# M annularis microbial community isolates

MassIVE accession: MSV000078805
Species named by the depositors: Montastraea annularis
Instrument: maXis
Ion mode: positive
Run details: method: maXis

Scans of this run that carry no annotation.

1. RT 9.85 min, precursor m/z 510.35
**above 30% of base peak** 510.34
**10-30%** 508.37, 507.85, 243.69, 113.57
**below 10%** 476.41, 471.10, 462.81, 447.86, 440.29, 437.22, 432.85, 411.87, 382.81, 371.16, 345.77, 341.24, 323.21, 298.17, 291.04, 188.11, 177.12

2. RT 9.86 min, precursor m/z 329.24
**above 30% of base peak** 329.33, 329.28, 329.24, 290.88, 287.88, 286.92, 286.28, 283.91, 283.18, 268.07, 183.47, 168.67
**10-30%** 329.21, 326.38, 308.25, 287.29, 268.26, 260.14, 244.93, 196.41, 96.73, 96.14

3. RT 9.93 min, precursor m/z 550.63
**above 30% of base peak** 550.84, 550.63, 547.46, 508.81, 506.82, 494.33, 486.87, 486.79, 466.79, 458.80, 457.99, 449.22, 404.71, 380.90, 361.94, 323.22, 322.86, 298.35, 275.88, 270.22, 240.25, 201.68

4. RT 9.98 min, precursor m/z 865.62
**above 30% of base peak** 865.62, 766.71, 758.71, 632.42, 586.70, 573.50, 550.79
**10-30%** 865.71, 831.65, 804.67, 802.39, 786.71, 784.20, 770.74, 769.21, 761.17, 653.18, 635.20, 615.70, 547.74, 453.84, 351.94

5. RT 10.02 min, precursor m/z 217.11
**above 30% of base peak** 217.11, 182.93
**10-30%** 215.18, 214.90, 200.93, 192.92, 182.33, 174.99, 123.04, 105.07

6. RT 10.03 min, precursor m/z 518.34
**above 30% of base peak** 518.37, 516.36, 515.35, 487.29, 476.32, 473.32, 473.27, 471.68, 469.76, 457.80, 451.48, 435.19, 433.35, 400.84, 372.24, 371.17, 352.88, 335.86, 320.92, 259.13, 234.91, 116.07

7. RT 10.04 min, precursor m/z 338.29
**above 30% of base peak** 338.29
**10-30%** 338.34, 338.23, 336.11, 320.86, 313.68, 312.77, 310.91, 310.87, 292.89, 274.63, 267.20, 252.92, 241.09, 233.60, 229.08, 206.23, 137.50, 135.10, 134.10, 132.99, 132.08

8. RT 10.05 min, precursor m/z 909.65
**above 30% of base peak** 909.65, 846.68, 842.65, 829.61, 823.73, 607.75, 323.96, 310.22
**10-30%** 909.54, 822.74, 819.74, 818.68, 817.97, 714.68, 702.85, 682.20, 677.75, 646.76, 588.10, 554.84, 498.89, 197.08

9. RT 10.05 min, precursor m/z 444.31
**above 30% of base peak** 444.31, 442.37, 442.31, 437.60, 421.26, 420.80, 402.27, 399.24, 398.88, 383.16, 374.81, 359.87, 357.83, 314.84, 312.85, 312.01, 310.98, 302.89, 267.04, 265.96, 242.92, 238.90

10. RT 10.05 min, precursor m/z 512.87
**above 30% of base peak** 511.35, 510.86, 510.35, 492.69, 489.79, 487.79, 465.23, 450.83, 446.86, 431.46, 427.24, 400.86, 382.86, 379.85, 378.90, 378.42, 351.26, 348.99, 311.26, 265.16, 226.95, 141.03

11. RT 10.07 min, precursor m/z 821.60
**above 30% of base peak** 821.59
**10-30%** 690.06, 589.80, 580.93, 338.14, 305.26
**below 10%** 821.50, 811.37, 792.83, 704.93, 686.70, 674.70, 656.83, 648.71, 632.71, 546.85, 537.92, 537.19, 408.18, 367.28, 342.37, 276.13

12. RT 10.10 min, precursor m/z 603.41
**above 30% of base peak** 603.41, 601.47, 600.90, 600.29, 582.72, 537.73, 518.79, 488.80, 458.28, 455.34, 322.87, 302.89, 302.85, 301.91, 300.89, 300.30, 278.90, 256.90, 197.98, 158.96, 119.43
**10-30%** 303.86

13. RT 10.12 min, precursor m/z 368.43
**above 30% of base peak** 368.43
**10-30%** 368.21, 366.37, 365.76, 359.25, 356.80, 338.86, 334.04, 324.34, 320.21, 302.22, 301.88, 301.21, 268.89, 256.89, 193.20, 184.89, 156.48, 130.74
**below 10%** 366.44

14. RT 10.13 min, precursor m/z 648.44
**above 30% of base peak** 648.57, 621.17, 621.10, 620.01, 597.25, 577.36, 568.12, 546.75, 516.37, 511.24, 468.78, 467.88, 446.86, 442.83, 424.81, 410.86, 386.87, 362.92, 339.23, 305.64, 297.29, 242.93

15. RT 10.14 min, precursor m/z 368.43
**above 30% of base peak** 368.42
**10-30%** 359.77, 356.06, 342.88, 341.23, 339.40, 329.24, 324.14, 321.12, 311.91, 302.90, 300.89, 285.02, 263.44, 252.88, 240.91
**below 10%** 345.90, 343.54, 179.32

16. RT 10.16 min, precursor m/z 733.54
**above 30% of base peak** 733.54, 733.48
**10-30%** 733.40, 731.49, 729.53, 700.71, 655.30, 626.72, 603.46, 583.87, 555.40, 535.75, 531.10, 491.42, 483.75, 475.77, 451.39, 436.20, 394.29, 393.30, 317.14, 116.07

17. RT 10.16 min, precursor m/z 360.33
**above 30% of base peak** 360.37, 360.33, 345.26, 342.24, 332.23, 317.93, 317.17, 315.84, 291.16, 290.90, 272.93, 226.95, 226.91, 158.96, 156.58
**10-30%** 331.91, 327.26, 322.85, 314.85, 312.87, 299.86, 277.88

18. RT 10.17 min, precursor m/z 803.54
**above 30% of base peak** 413.27
**10-30%** 801.40, 545.80, 414.27
**below 10%** 771.77, 763.49, 726.74, 720.76, 682.72, 663.01, 661.95, 595.93, 557.35, 412.88, 352.70, 301.15, 267.89, 267.27, 245.13, 194.77, 190.02, 171.00

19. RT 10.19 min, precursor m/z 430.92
**above 30% of base peak** 431.24, 429.33, 429.25, 428.74, 393.30, 385.87, 383.78, 382.82, 288.48, 287.11, 244.13, 226.96, 124.05
**10-30%** 409.22, 352.97, 330.89, 323.12, 320.86, 311.29, 300.88, 193.69, 149.85

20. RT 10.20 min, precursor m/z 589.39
**above 30% of base peak** 589.43, 587.41, 556.37, 554.87, 546.86, 528.79, 502.81, 496.81, 475.89, 468.34, 461.81, 436.83, 362.85, 362.55, 338.95, 338.85, 322.87, 311.34, 308.31, 222.61, 146.96, 129.80

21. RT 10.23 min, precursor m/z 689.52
**above 30% of base peak** 689.52
**10-30%** 410.26
**below 10%** 689.64, 687.38, 644.70, 642.84, 637.28, 624.87, 599.75, 598.76, 597.71, 579.10, 556.87, 527.49, 499.79, 490.83, 483.10, 476.78, 392.24, 355.18, 300.93, 158.04

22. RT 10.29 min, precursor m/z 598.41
**above 30% of base peak** 598.39, 596.62, 596.38, 570.12, 568.40, 559.83, 557.41, 554.09, 551.78, 550.78, 533.81, 533.38, 530.30, 472.80, 467.82, 424.09, 422.79, 400.86, 322.86, 243.63, 240.92, 178.31

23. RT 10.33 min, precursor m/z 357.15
**above 30% of base peak** 357.19, 355.30, 355.27, 339.88, 336.89, 331.16, 329.16, 328.88, 312.16, 308.92, 289.17, 288.93, 272.89, 268.30, 260.90, 248.13, 240.92, 220.94, 218.94, 143.90, 118.20, 98.03

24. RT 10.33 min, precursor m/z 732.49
**above 30% of base peak** 732.49, 730.62, 730.00, 729.01, 712.71, 704.54, 669.25, 668.77, 667.47, 663.14, 658.95, 603.79, 601.26, 511.80, 493.29, 437.23, 436.21, 371.16, 260.86, 242.92, 214.14, 166.98

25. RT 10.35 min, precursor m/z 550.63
**above 30% of base peak** 550.63, 336.24, 298.36
**10-30%** 550.46, 548.34, 546.89, 531.81, 519.81, 500.80, 498.80, 483.74, 481.78, 481.29, 441.81, 435.83, 390.85, 326.74, 307.15, 300.87, 264.93, 251.33, 175.04

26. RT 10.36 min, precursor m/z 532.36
**above 30% of base peak** 532.45, 532.37, 530.38, 529.41, 529.38, 509.17, 507.82, 485.36, 469.80, 467.79, 453.82, 440.83, 418.81, 400.81, 379.80, 360.84, 320.87, 300.89, 252.67, 128.95
**10-30%** 417.88, 309.20

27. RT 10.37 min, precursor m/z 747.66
**above 30% of base peak** 747.66, 406.33
**10-30%** 747.45, 744.87, 744.54, 727.91, 700.94, 677.76, 641.77, 631.04, 506.33, 465.41, 455.20, 437.20, 407.34, 363.37, 360.33, 282.52, 233.23, 150.98, 132.38, 109.10

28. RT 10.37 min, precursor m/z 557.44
**above 30% of base peak** 557.44
**10-30%** 555.36, 554.36, 466.88, 452.85, 450.81, 444.87, 424.80, 420.82, 376.33, 366.93, 352.89, 348.90, 300.90, 280.91, 241.91, 171.49
**below 10%** 557.35, 491.83, 240.92, 221.14, 158.97

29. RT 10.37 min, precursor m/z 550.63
**above 30% of base peak** 550.62, 550.45, 535.81, 529.01, 382.84, 348.88
**10-30%** 547.86, 547.36, 546.59, 520.82, 517.79, 502.36, 486.90, 468.78, 439.10, 416.81, 405.33, 397.16, 381.15, 370.86, 368.38, 364.86

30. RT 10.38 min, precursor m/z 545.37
**above 30% of base peak** 545.38, 543.39, 516.80, 413.26, 409.89, 381.14, 325.04
**10-30%** 542.35, 541.51, 511.34, 510.35, 500.23, 499.78, 497.20, 463.17, 444.89, 425.80, 361.92, 345.83, 338.80, 241.14, 240.91

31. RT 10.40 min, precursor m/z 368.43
**above 30% of base peak** 368.42
**10-30%** 366.31, 334.09, 328.87, 301.22, 298.94, 278.90, 211.76, 188.93, 184.90, 129.99

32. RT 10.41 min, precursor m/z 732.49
**above 30% of base peak** 732.48, 730.53, 711.02, 678.85, 673.43, 660.02, 618.85, 600.93, 572.11, 527.96, 513.78, 466.77, 450.82, 443.84, 439.79, 436.20, 424.89, 396.86, 371.16, 323.96, 191.34, 166.97

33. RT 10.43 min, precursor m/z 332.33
**above 30% of base peak** 332.34, 332.21, 330.24, 317.12, 267.05, 128.96
**10-30%** 313.02, 277.07, 268.88, 240.27, 154.01
**below 10%** 217.79

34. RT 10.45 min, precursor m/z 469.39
**above 30% of base peak** 469.38, 467.82, 421.92, 226.95
**10-30%** 467.79, 467.43, 467.36, 467.32, 466.32, 432.29, 428.86, 428.35, 428.29, 422.80, 388.84, 265.96, 259.10, 224.91, 200.93, 197.98, 186.29, 172.12

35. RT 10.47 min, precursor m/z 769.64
**above 30% of base peak** 769.65, 769.47, 767.44, 766.49, 765.53, 726.47, 720.18, 711.58, 710.56, 675.70, 664.76, 640.44, 633.74, 614.80, 582.73, 497.83, 429.31, 428.32, 387.57, 330.27, 226.96, 112.79

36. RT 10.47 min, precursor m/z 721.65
**above 30% of base peak** 721.66, 721.51, 721.48, 719.49, 719.45, 639.76, 632.22, 520.80, 155.07, 146.11
**10-30%** 721.75, 687.45, 666.72, 642.78, 634.84, 634.71, 626.82, 527.69, 459.83, 155.09, 151.08, 135.01

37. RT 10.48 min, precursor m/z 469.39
**above 30% of base peak** 469.39, 172.11
**10-30%** 469.31, 467.78, 467.29, 452.85, 452.80, 438.81, 434.78, 428.84, 425.36, 421.82, 380.83, 302.87, 279.06, 270.89, 265.97, 196.02, 187.95, 116.49, 116.05
**below 10%** 395.59

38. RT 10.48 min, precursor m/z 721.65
**above 30% of base peak** 719.50, 714.48, 678.13, 640.69, 616.81, 562.79, 558.82, 469.82, 451.83, 437.22, 436.21, 423.83, 420.22, 361.86, 338.87, 338.84, 322.86, 229.01, 226.95, 186.63, 176.85, 158.96

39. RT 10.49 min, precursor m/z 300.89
**above 30% of base peak** 301.17, 300.89, 299.25, 299.16, 298.34, 285.29, 281.89, 275.16, 274.88, 257.17, 254.92, 252.92, 238.88, 230.93, 212.24, 164.92

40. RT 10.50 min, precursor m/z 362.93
**above 30% of base peak** 300.89, 226.95
**10-30%** 363.28, 363.25, 361.33, 361.21, 360.36, 360.33, 359.17, 336.17, 325.89, 302.90, 294.96, 278.90, 224.93, 221.04, 158.96
**below 10%** 361.15, 341.07, 263.88, 232.89, 183.91

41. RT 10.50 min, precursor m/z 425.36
**above 30% of base peak** 425.36
**10-30%** 425.41, 401.16, 380.21, 378.86, 373.85, 360.85, 357.15, 342.84, 332.89, 331.43, 321.05, 320.86, 308.91, 272.94, 244.89, 241.92, 240.92, 226.95, 222.91, 218.93
**below 10%** 312.88

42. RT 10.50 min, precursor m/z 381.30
**above 30% of base peak** 381.29
**10-30%** 381.38, 379.21, 374.51, 361.22, 343.23, 341.87, 337.86, 337.72, 316.87, 315.14, 312.88, 284.29, 278.90, 271.14, 264.95, 244.94, 237.16, 226.95
**below 10%** 332.91

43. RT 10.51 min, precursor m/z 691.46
**above 30% of base peak** 691.51, 691.46, 689.56, 689.52, 688.99, 675.34, 671.59, 650.90, 630.77, 630.27, 621.41, 608.72, 605.81, 559.71, 515.79, 475.83, 462.80, 410.26, 393.26, 282.00, 208.67
**10-30%** 422.87

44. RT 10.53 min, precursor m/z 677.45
**above 30% of base peak** 677.46, 675.46, 642.92, 637.35, 635.97, 586.29, 578.50, 566.79, 543.17, 539.23, 452.81, 406.95, 403.14, 244.17
**10-30%** 633.81, 632.05, 613.77, 565.81, 540.73, 498.77, 398.75, 366.86

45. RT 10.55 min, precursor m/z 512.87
**above 30% of base peak** 511.36, 511.33, 511.23, 510.84, 510.34, 495.19, 465.84, 450.83, 446.85, 445.83, 445.00, 414.27, 410.84, 409.97, 378.87, 343.14, 306.90, 229.11, 226.96, 220.94, 215.65, 158.96

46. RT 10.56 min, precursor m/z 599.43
**above 30% of base peak** 599.44, 596.40, 518.85, 497.38, 489.87, 487.14, 452.85, 410.94, 400.80, 392.86, 384.84, 363.85, 355.30, 345.20, 284.98, 284.85, 262.95, 244.90, 238.88, 215.15, 135.01, 131.00

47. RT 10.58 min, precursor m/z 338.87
**above 30% of base peak** 339.15, 337.25, 337.11, 330.14, 321.33, 310.05, 302.89, 272.96, 271.60, 270.98, 267.20, 154.75, 153.13
**10-30%** 294.10, 178.86

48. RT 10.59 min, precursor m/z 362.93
**above 30% of base peak** 363.16, 361.21, 346.89, 303.24, 300.88, 226.95, 158.96, 139.88
**10-30%** 363.25, 362.85, 362.73, 361.27, 361.11, 360.24, 356.77, 320.86
**below 10%** 333.14

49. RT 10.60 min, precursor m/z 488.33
**above 30% of base peak** 488.44, 488.36, 488.32, 488.08, 486.82, 486.34, 485.34, 462.82, 440.83, 439.84, 412.85, 401.82, 398.87, 356.87, 330.90, 308.91, 299.31, 280.91, 278.90, 240.91, 234.80, 216.93

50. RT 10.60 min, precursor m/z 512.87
**above 30% of base peak** 511.35, 511.32, 510.85, 510.35, 493.17, 488.26, 413.27, 400.83, 374.62, 372.84, 320.36, 311.16, 306.89, 284.85, 246.87, 243.94, 176.93, 175.95, 174.95, 150.98, 132.99, 117.80

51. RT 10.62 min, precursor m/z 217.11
**above 30% of base peak** 217.10
**10-30%** 217.18, 215.26, 215.13, 213.87, 200.98, 200.93, 173.03
**below 10%** 214.45, 186.30, 159.11

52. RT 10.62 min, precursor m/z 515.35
**above 30% of base peak** 515.45, 515.35, 513.41, 512.82, 482.82, 472.79, 444.85, 417.77, 384.83, 383.83, 382.91, 375.85, 340.84, 330.26, 322.86, 312.86, 294.94, 174.94, 140.96
**10-30%** 428.84, 422.83, 243.09

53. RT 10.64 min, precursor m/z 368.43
**above 30% of base peak** 368.47, 368.42, 368.29
**10-30%** 366.22, 352.83, 347.28, 324.87, 302.88, 300.97, 299.96, 278.98, 268.26, 184.89, 129.99
**below 10%** 368.21, 347.75, 301.87, 202.46, 135.21

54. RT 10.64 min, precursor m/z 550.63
**above 30% of base peak** 550.63
**10-30%** 550.40, 548.35, 516.77, 514.66, 479.09, 462.80, 456.83, 447.23, 442.81, 435.93, 428.77, 366.88, 356.85, 351.94, 346.89, 298.37, 226.96, 222.91, 218.92, 177.71, 135.00

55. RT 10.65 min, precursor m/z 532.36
**above 30% of base peak** 532.51, 532.41, 532.36, 530.40, 529.82, 529.40, 521.85, 453.80, 422.25, 417.89, 413.52, 411.74, 408.77, 398.81, 390.86, 347.89, 345.81, 331.13, 264.08, 243.30, 226.95, 206.97

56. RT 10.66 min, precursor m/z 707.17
**above 30% of base peak** 707.17, 705.46
**10-30%** 706.79, 705.56, 705.51, 703.59, 703.11, 692.32, 668.72, 662.83, 662.20, 656.28, 621.27, 574.81, 548.54, 532.37, 437.22, 370.87, 271.15, 256.89, 226.96, 117.97

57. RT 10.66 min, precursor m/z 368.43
**above 30% of base peak** 368.43
**10-30%** 368.48, 368.32, 366.22, 365.21, 350.86, 329.24, 324.33, 316.06, 298.92, 267.20, 262.99, 222.90, 195.66, 185.90, 184.88, 171.00
**below 10%** 278.86, 263.96, 131.15, 124.97

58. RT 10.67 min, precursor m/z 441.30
**above 30% of base peak** 441.30, 226.96
**10-30%** 441.39, 441.35, 439.34, 438.28, 412.87, 392.87, 380.85, 372.16, 371.16, 371.10, 371.03, 368.35, 351.87, 338.87, 324.88, 307.87, 240.92, 236.99, 220.94, 158.97

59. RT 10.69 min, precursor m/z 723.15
**above 30% of base peak** 723.14, 721.48, 720.54, 685.46, 662.80, 658.75, 655.34, 652.76, 637.42, 628.79, 597.82, 584.55, 559.23, 520.78, 486.28, 442.30, 406.34, 381.35, 380.32, 337.11, 161.13, 135.01

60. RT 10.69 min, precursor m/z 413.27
**above 30% of base peak** 413.29, 413.26, 411.31, 381.38, 375.85, 368.87, 361.85, 355.88, 326.72, 322.88, 301.91, 301.13, 300.89, 298.89, 282.87, 279.91, 264.90, 240.93, 226.98, 119.66
**10-30%** 388.84, 227.01

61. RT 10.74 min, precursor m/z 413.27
**above 30% of base peak** 413.29, 410.27, 323.18, 322.87, 300.88, 116.05
**10-30%** 413.32, 413.20, 411.24, 410.46, 371.19, 371.16, 368.88, 347.19, 346.61, 336.87, 324.63, 309.20, 301.89, 239.12, 231.99, 198.97

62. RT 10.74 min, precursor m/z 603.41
**above 30% of base peak** 603.41, 601.46, 600.54, 585.43, 519.26, 514.75, 514.73, 501.18, 434.23, 421.21, 401.96, 368.84, 327.90, 169.20
**10-30%** 557.74, 537.38, 516.80, 497.09, 445.71, 378.83, 353.85, 265.97

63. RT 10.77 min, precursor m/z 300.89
**above 30% of base peak** 301.21, 301.18, 301.15, 300.88, 299.15, 287.69, 280.90, 272.14, 263.24, 261.91, 252.87, 212.24, 200.93, 161.53, 140.07, 139.20
